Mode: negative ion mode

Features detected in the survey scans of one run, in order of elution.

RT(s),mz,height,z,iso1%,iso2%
889,137.007,1.1e1,-,-,-
889,443.317,1.0e1,-,-,-
890,112.988,2.2e1,-,-,-
890,123.906,1.1e1,-,-,-
890,485.290,2.8e1,-,-,-
890,170.834,2.3e1,-,-,-
890,168.843,1.9e1,-,-,-
891,881.530,5.1e0,-,-,-
891,174.868,2.6e1,-,-,-
892,113.925,1.8e1,-,-,-
892,765.455,7.1e0,-,-,-
893,118.933,1.6e1,-,-,-
893,132.870,9.6e0,-,-,-
893,138.897,6.6e0,-,-,-
893,150.892,7.1e0,-,-,-
894,136.892,3.4e1,-,-,-
894,899.497,6.1e0,-,-,-
894,160.843,7.1e0,-,-,-
894,167.872,6.5e0,-,-,-
895,637.150,9.8e0,-,-,-
895,310.759,8.1e0,-,-,-
895,141.928,8.1e0,-,-,-
895,172.836,1.7e1,-,-,-
895,908.510,4.2e0,-,-,-
896,713.187,1.7e1,-,-,-
896,123.904,1.1e1,-,-,-
896,284.810,5.6e0,-,-,-
897,741.457,1.5e1,-,-,-
897,198.867,8.1e0,-,-,-
898,234.822,1.9e1,-,-,-
898,174.864,2.4e1,-,-,-
898,170.836,2.0e1,-,-,-
898,707.452,1.8e1,-,-,-
899,112.985,2.3e1,-,-,-
899,176.864,1.6e1,-,-,-
899,699.509,1.3e1,-,-,-
899,118.928,1.6e1,-,-,-
899,263.165,1.3e1,-,-,-
900,274.797,1.8e1,-,-,-
900,217.859,1.1e1,-,-,-
901,113.929,1.9e1,-,-,-
901,741.491,1.0e1,-,-,-
902,368.980,8.9e0,-,-,-
902,760.482,6.1e0,-,-,-
902,292.773,7.4e0,-,-,-
903,713.189,2.0e1,-,-,-
903,145.928,1.2e1,-,-,-
903,176.864,1.1e1,-,-,-
903,146.930,1.0e1,-,-,-
903,123.905,9.1e0,-,-,-
904,283.784,1.4e1,-,-,-
904,341.723,1.4e1,-,-,-
904,376.715,1.2e1,-,-,-
904,126.928,8.1e0,-,-,-
905,114.936,2.5e1,-,-,-
905,208.827,1.9e1,-,-,-
905,141.926,1.2e1,-,-,-
905,112.986,2.4e1,-,-,-
905,102.934,1.7e1,-,-,-
906,308.752,2.0e1,-,-,-
906,184.860,1.2e1,-,-,-
906,172.833,1.4e1,-,-,-
906,167.863,7.3e0,-,-,-
907,421.238,2.2e1,-,-,-
907,198.868,1.2e1,-,-,-
907,174.869,3.1e1,-,-,-
907,669.470,7.4e0,-,-,-
908,113.925,2.7e1,-,-,-
908,102.937,1.7e1,-,-,-
909,705.446,1.2e1,-,-,-
909,123.906,1.3e1,-,-,-
910,406.280,2.9e1,-,-,-
910,172.867,1.4e1,-,-,-
910,287.779,9.2e0,-,-,-
910,101.933,3.4e1,-,-,-
910,926.230,8.1e0,-,-,-
911,123.901,1.6e1,-,-,-
911,189.866,1.2e1,-,-,-
912,118.931,3.0e1,-,-,-
912,183.857,1.5e1,-,-,-
912,708.450,1.1e1,-,-,-
912,738.491,8.1e0,-,-,-
912,114.938,3.4e1,-,-,-
912,276.788,1.9e1,-,-,-
912,217.856,1.4e1,-,-,-
912,153.877,6.1e0,-,-,-
913,234.821,2.1e1,-,-,-
913,711.445,1.2e1,-,-,-
913,481.333,1.1e1,-,-,-
913,135.898,1.1e1,-,-,-
913,272.791,1.6e1,-,-,-
913,263.171,1.4e1,-,-,-
913,813.437,9.1e0,-,-,-
914,208.826,2.9e1,-,-,-
914,308.755,1.9e1,-,-,-
914,297.784,1.4e1,-,-,-
914,485.285,3.2e1,-,-,-
915,190.858,1.2e1,-,-,-
915,218.852,1.2e1,-,-,-
916,927.251,6.1e0,-,-,-
916,118.928,2.8e1,-,-,-
917,272.794,2.2e1,-,-,-
917,120.904,7.7e0,-,-,-
918,184.867,1.6e1,-,-,-
918,274.793,3.3e1,-,-,-
918,123.905,1.5e1,-,-,-
919,707.456,2.1e1,-,-,-
919,471.346,7.5e0,-,-,-
920,198.866,1.1e1,-,-,-
920,174.866,2.8e1,-,-,-
920,310.748,2.0e1,-,-,-
920,838.509,8.1e0,-,-,-
921,169.885,1.7e1,-,-,-
922,135.898,1.3e1,-,-,-
922,309.753,1.2e1,-,-,-
923,457.318,3.3e1,-,-,-
923,741.511,1.4e1,-,-,-
923,183.858,1.3e1,-,-,-
924,234.818,1.9e1,-,-,-
924,407.279,1.8e1,-,-,-
924,273.796,1.4e1,-,-,-
924,120.900,9.1e0,-,-,-
924,297.784,1.1e1,-,-,-
925,406.279,3.1e1,-,-,-
925,479.372,1.2e1,-,-,-
925,174.870,2.5e1,-,-,-
925,197.863,1.4e1,-,-,-
925,654.506,8.1e0,-,-,-
926,172.867,1.2e1,-,-,-
926,857.427,6.1e0,-,-,-
926,707.468,2.5e1,-,-,-
926,283.784,1.9e1,-,-,-
926,465.328,1.2e1,-,-,-
926,132.922,9.1e0,-,-,-
926,699.480,9.1e0,-,-,-
927,308.751,2.5e1,-,-,-
927,713.187,2.3e1,-,-,-
927,141.927,9.1e0,-,-,-
927,102.936,1.8e1,-,-,-
927,217.860,1.7e1,-,-,-
927,926.236,1.3e1,-,-,-
927,441.266,8.4e0,-,-,-
928,101.929,3.6e1,-,-,-
928,201.856,2.6e1,-,-,-
928,135.900,1.1e1,-,-,-
928,494.112,9.1e0,-,-,-
928,585.360,1.8e1,-,-,-
928,708.468,1.6e1,-,-,-
929,925.224,2.3e1,-,-,-
929,585.385,2.2e1,-,-,-
929,341.724,1.4e1,-,-,-
929,167.874,8.1e0,-,-,-
929,458.649,6.1e0,-,-,-
930,118.927,2.7e1,-,-,-
930,805.594,1.9e1,-,-,-
930,388.708,1.2e1,-,-,-
931,234.823,1.9e1,-,-,-
931,310.743,1.9e1,-,-,-
931,275.793,1.1e1,-,-,-
931,823.449,6.1e0,-,-,-
932,299.775,1.7e1,-,-,-
932,457.329,1.3e1,-,-,-
932,505.188,9.1e0,-,-,-
933,407.272,1.3e1,-,-,-
933,838.503,9.1e0,-,-,-
933,782.525,6.1e0,-,-,-
934,118.933,2.7e1,-,-,-
934,713.194,2.6e1,-,-,-
934,221.830,8.1e0,-,-,-
935,241.799,1.0e1,-,-,-
936,198.869,1.7e1,-,-,-
936,471.341,8.8e0,-,-,-
937,184.868,2.0e1,-,-,-
937,805.620,1.9e1,-,-,-
937,483.350,1.1e1,-,-,-
937,118.901,1.1e1,-,-,-
938,276.790,1.7e1,-,-,-
938,392.701,1.5e1,-,-,-
938,300.786,1.1e1,-,-,-
938,145.928,8.1e0,-,-,-
938,358.721,5.1e0,-,-,-
938,274.795,2.7e1,-,-,-
938,102.939,2.1e1,-,-,-
938,135.899,1.3e1,-,-,-
939,714.194,1.2e1,-,-,-
939,183.861,1.1e1,-,-,-
939,135.890,6.1e0,-,-,-
939,381.278,3.6e1,-,-,-
940,217.859,1.8e1,-,-,-
940,599.378,1.5e1,-,-,-
940,184.862,2.0e1,-,-,-
941,272.796,2.5e1,-,-,-
941,218.819,1.4e1,-,-,-
941,312.752,8.1e0,-,-,-
941,325.191,3.6e1,-,-,-
941,201.862,2.3e1,-,-,-
942,374.726,1.8e1,-,-,-
942,926.240,1.6e1,-,-,-
942,297.795,1.3e1,-,-,-
942,387.705,8.1e0,-,-,-
942,348.742,6.1e0,-,-,-
942,263.166,1.7e1,-,-,-
944,341.726,1.0e1,-,-,-
945,118.933,2.2e1,-,-,-
945,141.929,1.3e1,-,-,-
945,153.873,9.1e0,-,-,-
945,381.302,5.3e0,-,-,-
946,208.828,2.1e1,-,-,-
946,467.317,1.4e1,-,-,-
946,241.792,8.1e0,-,-,-
946,308.752,2.9e1,-,-,-
946,197.857,1.6e1,-,-,-
947,217.856,2.1e1,-,-,-
948,274.798,2.3e1,-,-,-
948,255.234,1.6e1,-,-,-
948,614.400,1.1e1,-,-,-
948,446.172,1.0e1,-,-,-
949,925.241,2.2e1,-,-,-
949,210.827,1.4e1,-,-,-
949,585.370,8.1e0,-,-,-
950,102.945,1.6e1,-,-,-
950,637.151,1.3e1,-,-,-
951,114.937,3.2e1,-,-,-
951,283.787,1.8e1,-,-,-
951,236.811,1.4e1,-,-,-
951,714.495,7.1e0,-,-,-
952,481.326,1.4e1,-,-,-
953,208.831,1.9e1,-,-,-
953,713.185,2.8e1,-,-,-
953,135.896,1.3e1,-,-,-
953,698.475,8.1e0,-,-,-
954,425.263,7.1e0,-,-,-
954,201.862,3.1e1,-,-,-
954,485.280,2.5e1,-,-,-
955,173.872,8.7e0,-,-,-
955,316.779,8.2e0,-,-,-
955,185.871,1.1e1,-,-,-
956,325.189,3.5e1,-,-,-
956,114.935,2.5e1,-,-,-
956,451.332,1.5e1,-,-,-
957,926.246,1.8e1,-,-,-
957,299.781,1.7e1,-,-,-
957,120.903,9.1e0,-,-,-
958,339.199,1.7e1,-,-,-
958,310.750,1.5e1,-,-,-
958,683.513,3.2e1,-,-,-
958,485.295,2.5e1,-,-,-
958,669.515,8.1e0,-,-,-
959,114.937,2.4e1,-,-,-
959,925.242,2.4e1,-,-,-
959,202.860,1.5e1,-,-,-
959,222.847,1.5e1,-,-,-
959,406.676,1.1e1,-,-,-
959,1001.272,1.7e1,-,-,-
959,500.376,1.1e1,-,-,-
960,274.799,2.3e1,-,-,-
960,306.748,1.4e1,-,-,-
961,714.186,2.1e1,-,-,-
961,569.368,1.3e1,-,-,-
962,201.860,3.5e1,-,-,-
962,293.180,3.7e1,-,-,-
962,135.899,2.1e1,-,-,-
962,283.792,1.2e1,-,-,-
962,523.341,1.0e1,-,-,-
962,374.710,8.5e0,-,-,-
963,195.812,2.1e1,-,-,-
964,118.931,2.3e1,-,-,-
964,341.720,8.1e0,-,-,-
964,184.869,2.7e1,-,-,-
964,236.817,2.3e1,-,-,-
964,218.830,2.3e1,-,-,-
964,465.346,2.0e1,-,-,-
964,408.668,9.1e0,-,-,-
965,725.429,2.1e1,-,-,-
965,263.168,2.0e1,-,-,-
965,499.361,1.4e1,-,-,-
965,926.256,1.4e1,-,-,-
965,518.959,6.1e0,-,-,-
966,144.928,3.3e1,-,-,-
966,424.378,1.9e1,-,-,-
966,146.934,7.1e0,-,-,-
966,220.841,1.0e1,-,-,-
966,406.691,8.1e0,-,-,-
967,759.620,1.4e1,-,-,-
967,109.940,7.1e0,-,-,-
967,627.403,1.4e1,-,-,-
967,174.872,1.2e1,-,-,-
967,805.211,1.0e1,-,-,-
968,325.186,3.4e1,-,-,-
968,272.799,1.4e1,-,-,-
968,145.928,1.4e1,-,-,-
969,216.857,3.1e1,-,-,-
969,184.863,3.1e1,-,-,-
969,223.830,8.1e0,-,-,-
969,406.279,3.2e1,-,-,-
969,1001.265,1.3e1,-,-,-
969,887.714,1.0e1,-,-,-
970,713.173,2.2e1,-,-,-
970,293.184,3.2e1,-,-,-
970,195.816,2.1e1,-,-,-
970,206.832,6.1e0,-,-,-
970,249.154,5.1e0,-,-,-
971,164.838,1.0e1,-,-,-
971,114.935,2.1e1,-,-,-
971,235.828,1.4e1,-,-,-
971,294.191,6.1e0,-,-,-
972,135.899,1.9e1,-,-,-
972,201.860,3.1e1,-,-,-
972,925.233,2.6e1,-,-,-
973,926.243,2.6e1,-,-,-
973,197.862,1.4e1,-,-,-
973,126.933,1.3e1,-,-,-
973,699.497,1.0e1,-,-,-
973,915.650,5.1e0,-,-,-
974,325.186,3.3e1,-,-,-
974,150.892,8.1e0,-,-,-
974,176.853,6.2e0,-,-,-
974,102.936,1.6e1,-,-,-
974,638.160,6.1e0,-,-,-
975,197.811,2.7e1,-,-,-
975,195.810,1.9e1,-,-,-
975,160.847,1.9e1,-,-,-
975,656.518,1.0e1,-,-,-
975,141.926,9.1e0,-,-,-
975,705.511,1.4e1,-,-,-
975,135.901,1.3e1,-,-,-
976,724.574,7.4e0,-,-,-
976,845.609,7.1e0,-,-,-
976,700.499,5.4e0,-,-,-
976,467.323,3.4e1,-,-,-
976,118.931,1.9e1,-,-,-
976,637.148,1.2e1,-,-,-
976,697.506,1.1e1,-,-,-
976,169.878,9.1e0,-,-,-
977,184.865,3.0e1,-,-,-
977,653.513,1.0e1,-,-,-
977,467.315,2.7e1,-,-,-
977,267.785,6.1e0,-,-,-
978,195.817,2.1e1,-,-,-
978,102.942,1.8e1,-,-,-
978,628.458,1.1e1,-,-,-
978,453.350,2.5e1,-,-,-
978,1001.273,1.5e1,-,-,-
978,699.519,1.4e1,-,-,-
978,459.343,1.0e1,-,-,-
979,263.167,2.1e1,-,-,-
979,118.904,1.7e1,-,-,-
979,185.867,8.1e0,-,-,-
979,789.231,8.1e0,-,-,-
980,160.843,2.4e1,-,-,-
980,141.928,1.1e1,-,-,-
980,339.199,1.2e1,-,-,-
980,492.121,7.4e0,-,-,-
981,833.417,5.1e0,-,-,-
981,407.279,1.4e1,-,-,-
981,713.514,1.0e1,-,-,-
981,494.098,7.2e0,-,-,-
981,406.674,6.1e0,-,-,-
982,887.718,1.4e1,-,-,-
982,655.454,2.0e1,-,-,-
982,236.820,1.6e1,-,-,-
983,713.182,3.3e1,-,-,-
983,465.342,3.1e1,-,-,-
983,509.332,1.1e1,-,-,-
983,482.336,1.0e1,-,-,-
983,219.841,1.0e1,-,-,-
983,183.856,8.1e0,-,-,-
983,709.563,1.6e1,-,-,-
983,232.831,1.0e1,-,-,-
983,693.527,7.1e0,-,-,-
984,126.937,9.3e0,-,-,-
984,953.555,3.4e1,-,-,-
984,339.205,9.1e0,-,-,-
985,574.436,2.8e1,-,-,-
985,451.328,2.1e1,-,-,-
985,114.935,1.4e1,-,-,-
985,686.480,1.1e1,-,-,-
985,901.670,3.4e1,1,65,-
985,926.230,2.5e1,-,-,-
986,195.813,3.0e1,-,-,-
986,714.199,1.7e1,-,-,-
986,263.167,2.7e1,-,-,-
986,162.842,2.4e1,-,-,-
986,135.901,1.6e1,-,-,-
986,123.905,1.2e1,-,-,-
986,395.263,1.2e1,-,-,-
986,653.505,1.2e1,-,-,-
986,755.488,9.1e0,-,-,-
986,779.638,5.1e0,-,-,-
987,1003.277,7.1e0,-,-,-
987,887.694,1.3e1,-,-,-
987,164.839,9.9e0,-,-,-
987,837.497,4.1e0,-,-,-
988,711.415,2.2e1,-,-,-
988,518.963,8.1e0,-,-,-
988,321.227,4.6e0,-,-,-
989,925.238,2.9e1,-,-,-
989,433.338,6.1e0,-,-,-
989,120.903,1.3e1,-,-,-
990,201.857,3.1e1,-,-,-
